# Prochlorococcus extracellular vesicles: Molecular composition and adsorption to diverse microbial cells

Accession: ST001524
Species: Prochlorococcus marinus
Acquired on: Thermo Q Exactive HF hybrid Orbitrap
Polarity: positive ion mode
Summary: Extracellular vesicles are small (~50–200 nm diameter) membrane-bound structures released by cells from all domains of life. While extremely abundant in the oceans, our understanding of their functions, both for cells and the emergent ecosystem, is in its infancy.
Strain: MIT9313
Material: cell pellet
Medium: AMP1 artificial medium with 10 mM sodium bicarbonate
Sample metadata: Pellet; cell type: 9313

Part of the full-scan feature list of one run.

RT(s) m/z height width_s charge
1390 472.788 6.9e5 9 -
1390 510.743 6.8e5 9 -
1390 742.770 6.5e5 9 -
1390 550.735 5.2e5 8 -
1390 364.849 4.9e5 12 -
1390 330.864 4.8e5 11 -
1390 616.707 4.8e5 8 -
1390 430.795 4.7e5 10 -
1390 780.725 4.5e5 7 -
1390 684.715 4.4e5 8 -
1390 718.726 4.3e5 8 -
1390 368.820 3.8e5 10 -
1390 496.767 3.5e5 9 -
1390 618.731 3.5e5 9 -
1390 562.762 3.4e5 10 -
1390 758.745 3.4e5 7 -
1390 722.670 3.2e5 5 -
1390 488.762 3.0e5 8 -
1390 802.706 2.9e5 8 -
1390 656.726 2.5e5 7 -
1390 514.804 2.4e5 9 -
1390 740.707 2.3e5 6 -
1390 724.695 2.2e5 7 -
1390 614.759 2.2e5 9 -
1390 602.731 2.1e5 5 -
1390 766.751 2.0e5 5 -
1390 476.847 2.0e5 10 -
1390 474.786 1.7e5 6 -
1390 744.769 1.5e5 5 -
1391 444.771 7.6e5 10 -
1391 612.761 6.5e5 10 -
1391 390.802 5.7e5 10 -
1391 512.767 5.7e5 13 -
1391 696.744 5.6e5 9 -
1391 576.804 5.4e5 9 -
1391 362.824 4.3e5 9 -
1391 634.742 3.7e5 8 -
1391 456.798 3.5e5 14 -
1391 578.737 3.3e5 9 -
1391 268.881 2.7e5 9 -
1391 256.860 2.6e5 9 -
1391 336.878 2.4e5 9 -
1391 404.841 2.3e5 9 -
1391 552.759 2.0e5 9 -
1391 572.743 2.0e5 8 -
1391 514.766 2.0e5 10 -
1391 738.644 1.9e5 4 -
1391 282.903 1.7e5 14 -
1391 138.103 1.7e5 108 -
1392 490.823 7.4e5 10 -
1392 80.954 7.3e5 16 -
1392 406.840 4.9e5 10 -
1392 526.716 3.4e5 8 -
1392 712.718 2.8e5 8 -
1392 164.898 2.8e5 11 -
1392 632.680 2.7e5 8 -
1392 346.838 2.5e5 9 -
1392 406.777 2.4e5 8 -
1392 109.076 2.4e5 117 -
1392 119.982 1.7e5 13 -
1392 716.655 1.7e5 8 -
1392 774.716 1.6e5 6 -
1393 260.858 6.4e5 12 -
1393 528.779 3.9e5 11 -
1393 674.762 3.5e5 6 -
1393 512.741 2.3e5 7 -
1393 86.061 2.2e5 117 -
1393 446.769 2.2e5 9 -
1393 492.821 1.8e5 6 -
1393 432.818 1.7e5 12 -
1393 182.140 1.6e5 11 -
1393 175.098 1.6e5 115 -
1393 232.842 1.2e5 8 -
1394 382.796 6.3e5 11 -
1394 244.908 5.2e5 16 -
1394 446.795 4.9e5 11 -
1394 218.866 4.5e5 11 -
1394 444.796 4.5e5 10 -
1394 322.858 4.4e5 11 -
1394 122.946 3.9e5 15 -
1394 466.779 3.8e5 8 -
1394 284.866 3.7e5 16 -
1394 360.814 3.4e5 11 -
1394 550.760 3.1e5 9 -
1394 102.128 3.0e5 117 -
1394 592.777 2.8e5 8 -
1394 392.826 2.8e5 14 -
1394 634.705 2.7e5 8 -
1394 628.735 2.6e5 7 -
1394 460.745 2.2e5 6 -
1394 384.794 2.0e5 6 -
1394 145.097 2.0e5 106 -
1394 380.823 1.8e5 11 -
1394 566.708 1.7e5 6 -
1394 698.742 1.6e5 6 -
1394 103.051 1.4e5 106 -
1394 530.739 1.4e5 7 -
1394 544.714 1.4e5 7 -
1394 138.919 1.4e5 9 -
1394 650.680 1.3e5 5 -
1394 448.793 1.2e5 6 -
1394 406.802 7.4e5 12 -
1394 149.082 3.7e5 124 -
1394 300.811 3.6e5 9 -
1394 230.913 3.5e5 17 -
1394 506.797 3.2e5 9 -
1394 243.911 3.2e5 16 -
1394 528.741 3.1e5 9 -
1394 422.776 2.7e5 10 -
1394 340.804 2.6e5 9 -
1394 606.753 2.4e5 9 -
1394 594.712 2.3e5 9 -
1394 234.870 2.3e5 12 -
1394 420.752 2.1e5 7 -
1394 219.893 2.1e5 12 -
1394 422.814 1.8e5 6 -
1394 462.770 1.6e5 9 -
1394 99.067 1.6e5 106 -
1394 391.829 1.5e5 9 -
1394 181.108 1.0e5 104 -
1395 274.858 4.6e5 11 -
1395 270.906 3.4e5 16 -
1395 300.841 3.0e5 11 -
1395 408.800 2.6e5 11 -
1395 356.805 2.5e5 10 -
1395 268.890 2.3e5 12 -
1395 474.771 1.7e5 6 -
1395 276.832 1.4e5 8 -
1395 193.109 1.4e5 106 -
1395 424.775 1.2e5 6 -
1396 472.772 3.3e5 12 -
1396 130.086 3.0e5 116 -
1396 122.970 1.9e5 39 -
1396 276.856 1.6e5 10 -
1396 170.092 1.6e5 108 -
1396 178.098 1.5e5 104 -
1396 448.819 9.7e4 18 -
1397 152.920 4.2e5 15 -
1397 148.967 2.2e5 30 -
1397 234.865 1.8e5 11 -
1397 286.880 1.8e5 11 -
1397 177.973 1.0e5 10 -
1397 316.815 7.5e4 6 -
1398 204.916 7.0e5 18 -
1398 220.890 4.7e5 13 -
1398 203.956 3.5e5 35 -
1398 163.133 2.8e5 113 -
1398 224.128 1.6e5 107 -
1398 131.118 1.5e5 107 -
1398 382.847 1.1e5 9 -
1398 168.113 1.0e5 102 -
1398 115.095 7.6e4 100 -
1399 219.930 3.1e5 19 -
1399 246.887 1.6e5 11 -
1399 242.284 1.6e5 18 -
1399 84.064 1.5e5 107 -
1399 154.918 1.1e5 12 -
1399 106.087 1.1e5 101 -
1399 164.941 9.5e4 9 -
1399 104.082 7.9e4 21 -
1400 142.117 7.6e5 116 -
1400 178.903 1.3e5 17 -
1400 202.180 7.5e4 95 -
1400 238.926 6.6e4 37 -
1401 137.980 6.5e5 20 1
1401 179.007 2.9e5 18 -
1401 158.154 1.1e5 105 -
1401 163.000 1.0e5 20 -
1401 191.028 1.0e5 34 -
1401 276.885 6.8e4 39 -
1402 165.030 2.1e5 47 -
1402 162.929 8.4e4 16 -
1403 124.004 2.3e5 49 -
1403 191.093 8.4e4 98 -
1404 118.123 3.5e5 120 -
1404 153.958 1.6e5 18 -
1404 150.001 1.5e5 43 -
1404 179.011 1.5e5 42 -
1404 235.963 1.3e5 31 -
1404 234.929 9.9e4 32 -
1404 150.066 9.8e4 101 -
1405 137.984 4.8e5 61 -
1405 133.105 8.9e4 101 -
1405 96.958 7.0e4 29 -
1408 260.908 1.3e5 30 -
1408 514.791 6.6e4 14 -
1409 366.873 1.3e5 33 -
1411 432.845 1.2e5 19 -
1414 87.092 3.4e5 8 -
1415 128.118 2.9e5 3 -
1415 300.901 2.0e5 39 -
1415 86.084 8.7e4 37 -
1415 302.899 8.0e4 28 -
1416 350.899 1.4e5 30 1
1416 285.961 7.0e4 69 -
1417 384.871 1.0e5 29 -
1417 91.051 1.0e5 98 -
1418 126.103 4.4e5 33 -
1418 231.116 1.9e5 41 -
1418 127.050 1.5e5 105 -
